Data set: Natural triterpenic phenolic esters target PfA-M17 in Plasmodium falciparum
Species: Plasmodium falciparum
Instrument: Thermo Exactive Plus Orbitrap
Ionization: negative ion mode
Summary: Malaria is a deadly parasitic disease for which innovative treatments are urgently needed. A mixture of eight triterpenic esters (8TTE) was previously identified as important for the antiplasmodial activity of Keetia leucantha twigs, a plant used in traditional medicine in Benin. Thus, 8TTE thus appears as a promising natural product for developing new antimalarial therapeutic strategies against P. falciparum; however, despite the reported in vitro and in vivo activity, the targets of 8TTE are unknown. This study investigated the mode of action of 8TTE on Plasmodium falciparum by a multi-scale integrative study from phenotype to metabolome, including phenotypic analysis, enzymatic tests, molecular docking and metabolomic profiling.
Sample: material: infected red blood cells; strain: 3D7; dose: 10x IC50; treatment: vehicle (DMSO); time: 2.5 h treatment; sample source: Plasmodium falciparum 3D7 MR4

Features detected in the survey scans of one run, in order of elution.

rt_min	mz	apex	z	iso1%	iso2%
20.08	333.180	3.9e5	-	-	-
20.09	358.258	3.8e6	1	22	-
20.09	372.285	1.8e6	-	-	-
20.09	302.232	1.6e6	-	-	-
20.09	306.206	1.5e6	1	18	-
20.09	326.196	9.1e5	-	-	-
20.09	434.289	7.9e5	-	-	-
20.09	417.274	5.6e5	-	-	-
20.09	321.253	5.6e5	-	-	-
20.09	297.225	4.1e5	-	-	-
20.09	333.217	3.8e5	-	-	-
20.10	401.256	2.7e6	1	21	30
20.10	479.383	2.3e6	1	29	-
20.10	453.331	1.9e6	-	-	-
20.10	256.191	8.8e5	-	-	-
20.10	511.373	7.8e5	-	-	-
20.10	430.279	7.0e5	-	-	-
20.10	439.271	5.7e5	-	-	-
20.10	592.430	5.0e5	-	-	-
20.10	464.319	4.8e5	-	-	-
20.10	321.202	4.2e5	-	-	-
20.10	336.289	3.9e5	-	-	-
20.10	287.233	3.9e5	-	-	-
20.11	361.269	2.6e6	1	22	-
20.11	461.300	1.1e6	1	32	-
20.11	276.195	5.9e5	-	-	-
20.11	337.225	4.5e5	-	-	-
20.11	402.248	4.5e5	-	-	-
20.11	372.229	4.4e5	-	-	-
20.11	301.248	9.6e5	-	-	-
20.11	338.196	4.2e5	-	-	-
20.11	316.248	3.7e5	-	-	-
20.12	636.493	1.2e6	1	41	-
20.12	398.216	6.4e5	-	-	-
20.12	469.290	3.9e5	-	-	-
20.13	555.435	2.3e6	1	31	-
20.13	294.206	1.8e6	1	18	-
20.13	622.477	1.5e6	1	39	-
20.13	376.230	1.2e6	-	-	-
20.13	358.269	9.3e5	-	-	-
20.13	265.191	8.7e5	-	-	-
20.13	410.289	8.1e5	-	-	-
20.13	570.446	7.5e5	-	-	-
20.13	297.206	7.3e5	-	-	-
20.13	255.207	7.1e5	-	-	-
20.14	373.233	1.8e6	1	19	36
20.14	346.237	1.3e6	-	-	-
20.14	448.305	1.1e6	-	-	-
20.14	258.196	1.1e6	-	-	-
20.14	261.196	8.5e5	-	-	-
20.14	541.420	5.9e5	-	-	-
20.14	584.425	4.9e5	-	-	-
20.14	626.508	4.4e5	-	-	-
20.14	499.373	3.9e5	-	-	-
20.15	375.263	2.7e6	1	26	-
20.15	313.212	2.5e6	1	19	-
20.15	453.295	1.9e6	1	23	-
20.15	465.295	1.3e6	1	25	-
20.15	654.540	1.0e6	1	45	-
20.15	331.227	8.1e5	-	-	-
20.15	624.493	8.0e5	-	-	-
20.15	251.175	7.5e5	-	-	-
20.15	433.343	7.2e5	-	-	-
20.15	430.326	6.6e5	-	-	-
20.15	268.227	6.3e5	-	-	-
20.15	349.188	6.1e5	-	-	-
20.15	291.197	4.8e5	-	-	-
20.15	550.420	4.1e5	-	-	-
20.16	435.284	3.1e6	1	21	-
20.16	422.289	2.4e6	1	31	-
20.16	509.357	2.0e6	1	27	-
20.16	328.248	1.9e6	1	22	-
20.16	378.263	1.9e6	1	27	-
20.16	347.232	1.6e6	1	21	-
20.16	338.269	1.5e6	1	21	-
20.16	484.373	1.2e6	-	-	-
20.16	339.227	9.4e5	-	-	-
20.16	391.272	9.1e5	-	-	-
20.16	311.269	8.5e5	-	-	-
20.16	391.259	7.8e5	-	-	-
20.16	416.319	7.0e5	-	-	-
20.16	424.353	6.3e5	-	-	-
20.16	460.329	6.1e5	-	-	-
20.16	306.183	6.1e5	-	-	-
20.16	457.326	6.0e5	-	-	-
20.16	356.279	5.7e5	-	-	-
20.16	371.261	5.5e5	-	-	-
20.16	503.393	5.4e5	-	-	-
20.16	464.299	4.9e5	-	-	-
20.16	400.232	4.8e5	-	-	-
20.16	567.435	4.7e5	-	-	-
20.16	329.279	4.6e5	-	-	-
20.16	447.285	4.5e5	-	-	-
20.16	475.316	4.5e5	-	-	-
20.16	360.273	4.3e5	-	-	-
20.16	362.232	4.2e5	-	-	-
20.16	482.329	4.1e5	-	-	-
20.16	268.154	4.1e5	-	-	-
20.16	565.420	4.0e5	-	-	-
20.16	323.269	4.0e5	-	-	-
20.16	609.518	3.8e5	-	-	-
20.17	405.274	1.9e6	1	27	-
20.17	390.264	1.7e6	1	22	-
20.17	350.280	9.6e5	-	-	-
20.17	640.488	9.6e5	1	37	-
20.17	429.367	7.9e5	-	-	-
20.17	482.358	7.1e5	-	-	-
20.17	407.248	6.3e5	-	-	-
20.17	706.534	6.1e5	-	-	-
20.17	424.305	4.8e5	-	-	-
20.17	497.394	4.6e5	-	-	-
20.17	388.224	3.8e5	-	-	-
20.17	438.284	3.8e5	-	-	-
20.18	405.251	2.1e6	-	-	-
20.18	398.289	1.2e6	-	-	-
20.18	395.362	9.8e5	-	-	-
20.18	330.263	8.3e5	-	-	-
20.18	634.477	4.2e5	-	-	-
20.18	380.326	4.1e5	-	-	-
20.19	346.201	2.6e6	1	20	-
20.19	380.242	1.9e6	1	23	-
20.19	455.311	1.5e6	1	24	-
20.19	277.227	9.3e5	-	-	-
20.19	596.425	4.7e5	-	-	-
20.19	368.290	4.6e5	-	-	-
20.20	429.295	3.8e6	1	25	-
20.20	465.367	3.5e6	1	28	-
20.20	412.269	2.1e6	1	26	-
20.20	537.425	1.6e6	1	37	-
20.20	328.228	6.6e5	-	-	-
20.20	491.287	5.1e5	-	-	-
20.21	408.274	2.9e6	1	28	-
20.21	267.207	9.9e5	-	-	-
20.21	497.321	7.6e5	-	-	-
20.21	515.331	6.0e5	-	-	-
20.21	362.252	5.6e5	-	-	-
20.21	307.238	4.3e5	-	-	-
20.21	348.253	3.8e5	-	-	-
20.22	302.188	3.3e6	1	18	33
20.22	401.300	2.3e6	1	22	-
20.22	473.276	2.0e6	1	28	31
20.22	437.300	1.8e6	1	26	-
20.22	288.217	1.6e6	1	17	-
20.22	252.159	1.5e6	-	-	-
20.22	471.378	1.4e6	1	23	-
20.22	310.237	1.1e6	-	-	-
20.22	444.306	8.1e5	-	-	-
20.22	343.295	7.4e5	-	-	-
20.22	493.362	7.3e5	-	-	-
20.22	459.367	6.9e5	-	-	-
20.22	447.321	6.9e5	-	-	-
20.22	408.310	4.2e5	-	-	-
20.23	349.248	3.9e6	1	23	-
20.23	345.230	2.6e6	1	18	28
20.23	455.383	2.3e6	1	28	-
20.23	410.253	1.4e6	1	21	-
20.23	386.290	1.2e6	-	-	-
20.23	339.300	1.2e6	-	-	-
20.23	431.339	8.5e5	-	-	-
20.23	462.357	5.6e5	-	-	-
20.23	551.477	4.0e5	-	-	-
20.23	319.238	3.9e5	-	-	-
20.23	384.285	3.9e5	-	-	-
20.23	566.451	3.8e5	-	-	-
20.23	526.383	3.8e5	-	-	-
20.24	387.285	2.2e6	1	21	-
20.24	452.372	1.8e6	1	28	-
20.24	441.404	6.7e5	-	-	-
20.25	463.316	3.9e6	1	29	-
20.25	469.326	1.3e6	1	27	-
20.25	439.271	1.0e6	1	27	33
20.25	485.394	7.9e5	-	-	-
20.25	360.252	6.1e5	-	-	-
20.26	371.253	3.3e6	-	-	-
20.26	580.430	6.8e5	-	-	-
20.26	347.209	5.1e5	-	-	-
20.26	336.212	3.7e5	-	-	-
20.26	354.283	1.7e6	-	-	-
20.26	554.524	1.5e6	1	33	-
20.26	298.237	1.2e6	-	-	-
20.26	386.301	9.5e5	-	-	-
20.26	401.264	8.5e5	-	-	-
20.26	269.211	6.5e5	-	-	-
20.26	496.410	3.9e5	-	-	-
20.27	340.211	2.6e6	-	-	-
20.27	334.237	2.5e6	1	20	-
20.27	313.248	1.8e6	1	20	-
20.27	410.301	9.7e5	-	-	-
20.27	407.266	5.3e5	-	-	-
20.27	349.225	5.1e5	-	-	-
20.27	349.284	4.1e5	-	-	-
20.27	381.238	3.8e5	-	-	-
20.28	326.305	2.7e6	-	-	-
20.28	399.256	1.1e6	-	-	-
20.28	383.326	6.8e5	-	-	-
20.28	277.179	4.8e5	-	-	-
20.28	361.269	4.2e5	-	-	-
20.29	619.433	2.0e6	1	38	-
20.29	526.456	1.4e6	1	32	-
20.29	443.383	6.4e5	-	-	-
20.30	433.245	1.4e6	1	20	29
20.30	416.300	6.0e5	-	-	-
20.31	416.263	1.9e6	1	27	-
20.31	266.147	4.3e5	-	-	-
20.32	333.230	4.0e6	-	-	-
20.32	466.363	1.1e6	1	28	-
20.32	600.439	3.8e5	-	-	-
20.33	455.420	2.3e6	1	32	-
20.33	461.300	1.6e6	1	33	-
20.33	423.285	1.5e6	1	29	-
20.33	335.227	1.3e6	1	28	-
20.33	368.198	7.5e5	-	-	-
20.33	341.215	5.6e5	-	-	-
20.34	370.261	3.8e6	1	19	36
20.34	375.240	1.5e6	1	16	35
20.34	436.268	5.7e5	-	-	-
20.34	420.274	4.3e5	-	-	-
20.34	422.337	3.9e5	-	-	-
20.35	334.285	3.7e6	1	21	-
20.35	308.222	2.0e6	1	19	-
20.35	355.295	1.9e6	1	19	-
20.35	465.295	1.6e6	1	26	-
20.35	279.243	1.1e6	-	-	-
20.35	331.259	6.1e5	-	-	-
20.35	442.327	5.0e5	-	-	-
20.35	381.311	4.9e5	-	-	-
20.35	454.352	4.6e5	-	-	-
20.35	362.232	4.5e5	-	-	-
20.35	336.301	3.9e5	-	-	-
20.36	437.336	1.9e6	1	29	-
20.36	254.248	8.0e5	-	-	-
20.36	265.179	5.2e5	-	-	-
20.36	428.319	4.0e5	-	-	-
20.37	297.152	1.2e6	1	18	-
20.37	263.164	1.2e6	1	18	24
20.37	364.259	1.0e6	-	-	-
20.37	417.295	3.8e5	-	-	-
20.38	389.264	1.1e6	-	-	-
20.38	320.306	9.8e5	-	-	-
20.38	380.327	5.0e5	-	-	-
20.39	568.540	1.4e6	-	-	-
20.39	341.279	1.3e6	-	-	-
20.39	470.394	7.9e5	-	-	-
20.39	400.269	7.1e5	-	-	-
20.39	415.352	5.4e5	-	-	-
20.39	413.373	4.6e5	-	-	-
20.39	477.295	3.8e5	-	-	-
20.40	474.389	2.2e6	1	24	-
20.40	452.342	7.6e5	-	-	-
20.40	289.154	4.1e5	-	-	-
20.40	362.268	3.8e5	-	-	-
20.41	343.295	3.4e6	1	20	-
20.41	450.345	2.6e6	-	-	-
20.41	256.191	1.0e6	-	-	-
20.41	404.219	8.9e5	-	-	-
20.41	431.290	5.4e5	-	-	-
20.41	569.543	5.0e5	-	-	-
20.41	271.227	3.9e5	-	-	-
20.42	537.388	5.2e5	-	-	-
20.43	250.180	1.5e6	1	15	-
20.43	373.261	1.2e6	-	-	-
20.43	341.316	6.0e5	-	-	-
20.43	443.266	5.3e5	-	-	-
20.43	389.243	5.3e5	-	-	-
20.43	410.373	4.3e5	-	-	-
20.44	407.290	3.0e6	1	25	-
20.44	393.347	2.5e6	1	28	-
20.44	467.310	1.2e6	1	27	-
20.44	366.263	9.6e5	1	21	-
20.44	429.323	8.5e5	-	-	-
20.44	377.292	8.0e5	-	-	-
20.44	428.263	8.0e5	1	26	-
20.44	492.404	7.6e5	-	-	-
20.44	451.280	7.2e5	-	-	-
20.44	427.235	6.9e5	-	-	-
20.44	445.318	5.2e5	-	-	-
20.44	375.258	4.7e5	-	-	-
20.44	348.264	4.4e5	-	-	-
20.44	295.238	4.0e5	-	-	-
20.45	269.222	2.8e6	1	16	-
20.45	262.180	1.5e6	-	-	-
20.45	401.256	1.4e6	1	17	31
20.45	372.274	1.1e6	-	-	-
20.45	305.174	5.5e5	-	-	-
20.45	280.227	5.1e5	-	-	-
20.45	368.279	3.7e5	-	-	-
20.46	414.296	3.0e6	1	21	-
20.46	363.264	1.2e6	1	22	-
20.46	371.326	9.7e5	-	-	-
20.46	320.198	7.6e5	-	-	-
20.47	323.233	9.7e5	-	-	-
20.47	414.248	5.0e5	-	-	-
20.47	496.410	5.0e5	-	-	-
20.47	526.384	4.2e5	-	-	-
20.47	437.373	4.1e5	-	-	-
20.47	387.248	4.0e5	-	-	-
20.48	322.237	1.6e6	1	19	-
20.48	447.334	1.6e6	1	30	25
20.48	403.272	7.0e5	-	-	-
20.48	482.402	4.9e5	-	-	-
20.48	439.272	4.0e5	-	-	-
20.49	479.311	8.8e5	1	27	-
20.49	447.306	6.0e5	-	-	-
20.49	535.373	5.9e5	-	-	-
20.50	300.217	1.9e6	1	18	-
20.51	389.279	1.3e6	1	28	-
20.52	477.331	8.0e5	1	28	-
20.52	480.342	4.0e5	-	-	-
20.53	523.373	4.0e6	1	28	5
20.53	346.258	3.7e6	1	20	-
20.53	416.263	1.6e6	1	24	-
20.53	473.276	5.2e5	-	-	-
20.54	454.327	1.0e6	1	23	-
20.54	333.238	6.4e5	-	-	-
20.54	402.284	5.7e5	-	-	-
20.55	446.272	8.6e5	-	-	-
20.55	491.347	6.4e5	-	-	-
20.55	461.321	5.9e5	-	-	-
20.55	710.530	4.7e5	1	46	-
20.55	445.276	4.1e5	-	-	-
20.55	392.243	9.7e5	1	25	-
20.55	437.277	3.9e5	-	-	-
20.56	370.258	2.8e6	1	18	-
20.56	383.290	2.5e6	1	24	-
20.56	309.173	1.4e6	-	-	-
20.56	403.235	1.1e6	1	19	27
20.56	440.311	9.6e5	1	20	-
20.56	694.534	9.5e5	1	36	-
20.56	353.316	6.8e5	-	-	-
20.56	316.248	6.2e5	-	-	-
20.56	432.383	6.0e5	-	-	-
20.56	708.514	5.5e5	1	38	-
20.56	712.545	4.8e5	-	-	-
20.56	261.196	4.3e5	-	-	-
20.56	473.321	4.1e5	-	-	-
20.56	386.253	3.7e5	-	-	-
20.57	389.256	3.0e6	-	-	-
20.57	252.159	1.5e6	1	16	-
20.57	476.383	1.1e6	1	30	-
20.57	391.253	1.0e6	-	-	-
20.58	449.300	1.9e6	1	28	-
20.58	331.238	6.5e5	-	-	-
20.58	494.394	3.8e5	-	-	-
20.59	333.253	7.5e5	-	-	-
20.59	485.276	4.1e5	-	-	-
20.60	439.316	3.2e6	1	25	-
20.60	433.307	2.7e6	1	21	-
20.60	390.264	1.8e6	1	22	-
20.60	459.298	1.0e6	1	23	26
20.60	725.576	1.0e6	1	43	-
20.60	321.253	9.9e5	-	-	-
20.60	477.314	9.1e5	-	-	-
20.60	443.311	7.4e5	-	-	-
20.60	743.588	5.9e5	1	52	-
20.60	327.264	5.4e5	-	-	-
20.60	432.311	5.1e5	-	-	-
20.60	447.359	4.8e5	-	-	-
20.60	251.248	4.3e5	-	-	-
20.61	307.238	1.8e6	1	19	-
20.61	258.206	1.5e6	1	16	-
20.61	439.352	1.4e6	1	26	-
20.61	724.545	1.1e6	1	37	-
20.61	407.267	9.8e5	-	-	-
20.61	413.336	7.9e5	-	-	-
20.61	741.572	6.5e5	1	42	-
20.61	279.162	6.3e5	-	-	-
20.61	476.317	4.9e5	-	-	-
20.61	388.248	4.6e5	-	-	-
20.61	697.581	4.6e5	-	-	-
20.61	653.520	4.5e5	-	-	-
20.61	363.241	4.2e5	-	-	-
20.61	634.477	3.9e5	-	-	-
20.62	361.261	3.6e6	1	20	32
20.62	388.224	1.7e6	1	22	32
20.62	440.300	8.5e5	-	-	-
20.62	401.279	3.8e5	-	-	-
20.62	251.175	3.7e5	-	-	-
20.63	445.305	1.2e6	1	28	-
20.63	362.245	5.9e5	-	-	-
20.63	321.217	3.9e5	-	-	-
20.64	481.399	1.8e6	-	-	-
20.64	471.378	1.0e6	1	31	-
20.64	637.477	7.5e5	1	30	-
20.64	457.399	7.5e5	1	28	-
20.64	610.514	5.8e5	-	-	-
20.64	377.264	5.3e5	-	-	-
20.64	656.520	4.7e5	-	-	-
20.65	311.167	2.1e6	1	17	-
20.65	390.288	1.4e6	-	-	-
20.65	638.508	5.3e5	-	-	-
20.65	392.285	4.4e5	-	-	-
20.66	636.493	4.7e5	-	-	-
20.67	414.332	3.8e6	1	23	-
20.67	357.238	2.7e6	1	22	-
20.67	354.311	2.0e6	1	21	-
20.67	346.239	2.0e6	1	16	-
20.67	390.246	1.6e6	-	-	-
20.67	452.384	1.3e6	1	30	-
20.67	373.269	1.2e6	1	18	-
20.67	389.250	7.9e5	-	-	-
